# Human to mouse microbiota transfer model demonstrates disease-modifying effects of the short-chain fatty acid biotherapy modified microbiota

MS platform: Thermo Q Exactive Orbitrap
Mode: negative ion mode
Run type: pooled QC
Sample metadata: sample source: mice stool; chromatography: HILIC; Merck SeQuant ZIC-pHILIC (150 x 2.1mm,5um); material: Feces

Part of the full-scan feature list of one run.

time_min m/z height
10.15 239.104 2.8e5
10.17 327.131 4.6e5
10.17 342.117 3.1e5
10.18 159.066 3.5e5
10.18 412.186 2.9e5
10.20 267.018 7.3e5
10.20 276.073 3.9e5
10.20 403.123 2.9e5
10.20 237.041 2.9e5
10.21 110.036 1.5e6
10.21 273.038 9.4e5
10.21 539.140 6.8e5
10.21 398.576 4.8e5
10.21 292.083 4.5e5
10.21 368.146 4.2e5
10.21 305.116 4.0e5
10.21 347.097 3.3e5
10.21 248.066 2.7e5
10.23 218.103 7.8e5
10.23 273.182 6.1e5
10.23 172.025 5.7e5
10.23 112.051 4.8e5
10.23 223.082 4.1e5
10.23 325.114 3.8e5
10.23 466.155 3.3e5
10.23 797.154 2.7e5
10.24 235.082 2.5e6
10.24 228.099 2.1e6
10.24 282.121 7.0e5
10.24 141.019 6.3e5
10.24 87.009 4.6e5
10.24 384.076 4.6e5
10.24 319.102 3.7e5
10.24 413.166 3.2e5
10.24 309.101 2.8e5
10.26 151.040 2.0e6
10.26 281.067 3.3e5
10.26 116.035 3.1e5
10.26 333.130 3.0e5
10.26 219.175 2.8e5
10.27 196.072 8.8e5
10.27 465.150 3.7e5
10.27 154.014 3.4e5
10.27 283.566 3.1e5
10.27 107.050 2.7e5
10.29 220.073 1.5e6
10.29 247.093 8.8e5
10.29 213.008 7.1e5
10.29 147.066 6.5e5
10.29 155.082 4.4e5
10.30 260.086 3.9e5
10.30 270.073 3.5e5
10.30 429.161 3.3e5
10.32 202.041 1.3e6
10.32 202.098 1.1e6
10.32 202.115 3.1e5
10.32 433.113 2.9e5
10.33 239.067 2.7e6
10.33 307.130 9.3e5
10.33 231.124 8.5e5
10.33 438.162 6.4e5
10.33 570.135 6.2e5
10.33 149.082 6.2e5
10.33 195.066 4.6e5
10.33 452.141 4.1e5
10.33 367.150 3.8e5
10.33 374.157 3.2e5
10.33 99.045 2.9e5
10.33 100.040 2.7e5
10.35 201.040 1.9e6
10.35 202.104 1.8e6
10.35 317.136 1.2e6
10.35 135.066 1.0e6
10.35 176.047 8.3e5
10.35 159.535 6.2e5
10.35 480.170 4.0e5
10.35 431.083 3.2e5
10.35 282.097 2.9e5
10.36 91.040 2.6e6
10.36 143.035 1.5e6
10.36 330.105 1.2e6
10.36 290.125 6.8e5
10.36 199.098 6.0e5
10.36 306.096 5.2e5
10.36 87.008 4.8e5
10.36 253.131 4.3e5
10.36 210.088 3.5e5
10.36 421.129 3.3e5
10.36 358.114 3.3e5
10.36 429.198 2.8e5
10.38 271.082 1.8e6
10.38 396.129 8.1e5
10.38 153.039 6.5e5
10.38 273.097 4.1e5
10.38 294.084 4.1e5
10.38 192.043 3.8e5
10.38 194.083 3.4e5
10.39 297.109 2.3e6
10.39 181.037 1.5e6
10.39 284.044 1.0e6
10.39 385.092 8.5e5
10.39 363.141 7.6e5
10.39 224.984 5.6e5
10.39 246.088 5.1e5
10.39 94.030 3.3e5
10.39 190.051 2.8e5
10.41 237.098 1.1e6
10.41 307.085 8.3e5
10.41 245.030 5.8e5
10.41 321.109 5.1e5
10.41 289.165 4.7e5
10.41 427.132 4.7e5
10.41 388.123 4.3e5
10.41 432.150 4.0e5
10.41 273.081 3.8e5
10.42 320.078 1.3e6
10.42 428.086 1.1e6
10.42 263.078 1.1e6
10.42 230.114 5.8e5
10.42 414.140 5.3e5
10.42 251.023 5.3e5
10.42 321.082 5.1e5
10.42 444.186 5.1e5
10.42 87.009 4.8e5
10.42 263.023 4.4e5
10.42 473.178 3.8e5
10.42 401.107 3.6e5
10.42 345.130 3.0e5
10.42 266.103 2.9e5
10.42 251.056 2.7e5
10.44 194.046 2.0e6
10.44 155.035 1.0e6
10.44 230.067 1.0e6
10.44 417.151 5.7e5
10.44 334.114 5.2e5
10.44 341.087 4.1e5
10.44 327.117 3.7e5
10.44 158.064 3.5e5
10.44 291.018 3.2e5
10.44 327.093 2.9e5
10.44 440.142 2.8e5
10.45 283.094 2.5e6
10.45 285.109 1.6e6
10.45 157.051 1.0e6
10.45 338.110 7.8e5
10.45 211.072 6.1e5
10.45 322.114 3.7e5
10.45 369.142 3.6e5
10.47 314.155 7.0e5
10.47 191.013 6.6e5
10.47 174.040 4.0e5
10.47 339.155 3.6e5
10.47 474.161 3.4e5
10.47 215.067 3.2e5
10.47 259.094 2.8e5
10.48 134.049 7.8e5
10.48 180.044 7.5e5
10.48 287.103 6.7e5
10.48 478.112 4.4e5
10.48 464.134 3.6e5
10.48 328.151 3.5e5
10.48 465.235 3.2e5
10.48 237.041 2.8e5
10.50 173.057 2.1e6
10.50 396.189 1.5e6
10.50 368.146 7.6e5
10.50 277.039 7.1e5
10.50 265.068 6.4e5
10.50 116.072 5.1e5
10.50 152.036 4.8e5
10.50 508.166 4.1e5
10.50 245.077 4.0e5
10.50 353.087 3.5e5
10.50 329.086 3.2e5
10.50 342.167 3.0e5
10.50 436.147 2.7e5
10.51 205.035 1.6e6
10.51 201.051 7.9e5
10.51 301.105 4.1e5
10.51 274.047 3.8e5
10.51 243.098 3.3e5
10.51 216.060 3.2e5
10.51 327.133 2.9e5
10.51 449.128 2.7e5
10.53 202.092 2.0e6
10.53 278.124 1.6e6
10.53 127.040 1.2e6
10.53 383.069 1.0e6
10.53 87.008 6.3e5
10.53 129.039 5.4e5
10.53 307.049 4.5e5
10.53 253.103 3.6e5
10.53 108.045 3.4e5
10.53 343.102 3.2e5
10.53 351.156 2.9e5
10.55 184.061 2.8e6
10.55 114.019 1.1e6
10.55 181.572 8.1e5
10.55 117.019 5.5e5
10.55 186.041 4.1e5
